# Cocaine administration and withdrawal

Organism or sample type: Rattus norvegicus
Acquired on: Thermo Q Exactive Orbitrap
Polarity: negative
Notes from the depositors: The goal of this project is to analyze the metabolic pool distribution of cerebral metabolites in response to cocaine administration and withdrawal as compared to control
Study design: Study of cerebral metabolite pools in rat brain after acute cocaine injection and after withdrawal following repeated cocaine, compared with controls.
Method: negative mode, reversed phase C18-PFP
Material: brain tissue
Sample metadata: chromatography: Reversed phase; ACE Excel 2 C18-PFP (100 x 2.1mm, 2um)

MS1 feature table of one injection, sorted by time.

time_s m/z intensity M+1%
319 660.4 8.7e4 -
319 346.4 8.1e4 -
319 324.0 6.6e4 -
319 634.1 5.6e4 -
320 554.5 7.7e5 -
320 648.8 7.2e4 -
320 636.2 4.9e4 55
320 325.2 7.0e5 34
320 532.0 3.6e5 -
320 265.3 2.8e5 -
320 608.8 1.1e5 36
320 253.2 1.1e8 18
320 507.0 1.9e7 29
320 506.1 4.0e6 -
320 530.6 6.7e5 19
320 504.5 2.8e5 -
320 365.4 1.4e5 -
320 684.3 1.4e5 -
320 529.1 1.0e5 -
320 890.2 9.6e4 31
320 544.1 8.2e4 -
320 599.4 5.1e4 -
320 967.3 5.0e4 -
321 506.9 1.2e7 43
321 619.3 1.7e6 32
321 299.0 9.7e5 21
321 337.2 5.2e4 -
321 585.2 4.7e4 -
321 494.9 1.0e6 37
321 494.2 2.9e5 -
321 520.2 1.9e5 -
321 365.7 7.3e4 -
321 351.0 7.0e4 -
321 241.3 6.1e6 18
321 595.3 3.0e6 34
321 920.5 7.1e4 -
321 287.1 5.2e4 -
322 556.8 1.8e5 -
322 654.5 1.4e5 -
322 315.3 1.2e5 11
322 545.0 6.5e4 -
322 862.4 5.3e4 -
322 327.2 6.7e6 22
322 348.8 1.8e5 27
322 235.3 5.6e4 -
322 303.3 3.3e7 21
322 582.9 2.6e6 -
322 606.5 1.7e6 16
322 558.1 1.3e6 -
322 481.3 7.3e5 37
322 630.6 5.2e5 -
322 632.0 2.1e5 -
322 521.2 2.0e5 -
322 605.4 1.8e5 -
322 533.1 1.5e5 -
322 629.6 1.4e5 -
322 784.8 1.3e5 -
322 645.5 1.1e5 -
322 297.3 8.0e4 -
322 808.8 7.2e4 -
322 347.3 5.0e4 -
322 979.4 5.0e4 -
323 279.3 7.3e7 18
323 558.9 9.9e6 28
323 583.9 1.7e6 16
323 339.3 7.5e5 26
323 557.5 3.2e5 -
323 386.9 7.9e4 -
323 662.4 6.1e4 -
323 683.7 5.4e4 -
323 312.3 5.0e4 -
323 324.9 9.6e5 21
323 621.3 3.6e5 -
323 638.4 1.2e5 59
323 363.1 6.3e4 -
323 377.0 6.2e4 -
324 324.4 2.0e5 -
324 291.3 1.7e5 28
324 633.3 7.6e4 -
324 831.8 5.5e4 -
324 716.7 5.4e4 62
324 376.7 4.5e4 -
324 267.3 9.2e6 17
324 608.8 1.5e6 25
324 658.7 8.1e5 49
324 313.0 2.1e5 -
324 571.5 2.0e5 50
324 632.7 1.9e5 -
324 314.3 7.7e4 -
324 855.6 7.6e4 83
324 593.3 6.0e4 -
324 373.6 6.0e4 -
324 662.0 4.8e4 -
324 594.3 4.6e4 -
325 329.3 2.4e7 23
325 657.9 2.2e5 -
325 333.3 6.6e4 -
325 675.1 4.9e4 -
325 584.7 3.3e5 -
325 534.8 2.6e5 -
325 286.5 2.0e5 -
325 221.2 1.8e5 -
325 341.4 5.1e4 -
325 381.3 4.7e4 -
325 510.3 3.1e6 -
325 522.3 1.3e6 38
325 559.6 3.3e5 -
325 544.3 1.6e5 -
325 353.1 6.5e4 -
325 285.4 6.4e4 -
325 392.8 5.2e4 -
326 255.2 1.0e8 17
326 510.9 2.8e7 24
326 305.3 1.2e7 21
326 560.9 2.6e6 -
326 300.9 1.8e6 18
326 597.4 1.2e6 37
326 610.8 6.1e5 56
326 636.9 1.5e5 55
326 287.7 8.8e4 20
326 368.0 8.3e4 -
326 687.5 4.5e4 -
326 533.6 1.2e5 -
326 367.4 1.0e5 -
326 813.9 9.4e4 -
326 368.9 8.0e4 -
326 688.5 7.8e4 -
326 601.4 7.1e4 -
326 846.7 6.5e4 -
326 689.9 4.6e4 -
327 509.5 6.0e5 -
327 560.4 5.5e5 -
327 293.3 3.4e5 -
327 535.9 1.4e5 -
327 875.2 1.2e5 -
327 607.0 7.9e4 -
327 945.0 4.6e4 -
327 473.3 2.7e6 32
327 537.0 1.8e6 30
327 351.3 1.5e5 -
327 860.9 7.1e4 -
327 561.2 4.3e5 -
327 267.3 3.4e5 -
327 586.9 2.4e5 55
327 549.0 1.6e5 -
327 715.7 7.8e4 -
327 415.0 6.6e4 -
327 379.1 4.7e4 -
328 562.8 3.8e7 30
328 549.8 1.3e5 -
328 726.7 9.2e4 -
328 628.0 7.8e4 -
328 481.5 5.1e4 -
328 698.5 4.6e4 -
328 281.2 1.2e8 21
328 561.7 3.2e6 -
328 326.8 1.7e6 22
328 498.4 6.4e5 25
328 585.6 6.3e5 -
328 613.1 5.3e5 -
328 614.1 4.4e5 13
328 393.8 2.0e5 -
328 628.4 1.3e5 -
328 325.4 1.2e5 -
328 627.2 1.1e5 -
328 929.4 7.3e4 -
328 896.7 7.2e4 -
328 911.4 6.8e4 63
328 805.1 6.0e4 -
328 377.0 6.0e4 -
328 342.6 5.5e4 -
328 575.3 5.5e4 -
328 945.4 5.3e4 -
328 980.9 5.1e4 -
328 365.3 4.9e4 -
329 640.4 6.8e5 27
329 365.1 1.1e5 -
329 700.5 6.6e4 -
329 685.6 5.7e4 -
329 340.5 5.6e4 27
329 449.0 5.2e4 -
329 871.0 5.2e4 -
329 448.2 5.1e4 -
329 673.6 4.8e4 -
329 550.9 1.0e6 -
329 612.7 3.1e5 -
329 877.4 1.0e5 -
329 335.3 6.0e4 -
329 789.7 5.8e4 -
329 663.0 5.3e4 -
329 269.3 9.3e6 -
329 331.3 4.9e6 25
329 271.4 2.2e5 -
329 315.0 1.2e5 21
329 539.3 5.5e4 -
329 684.0 4.5e4 49
330 302.5 8.9e4 -
330 248.2 2.2e5 27
330 301.3 6.1e4 -
330 319.3 1.9e5 22
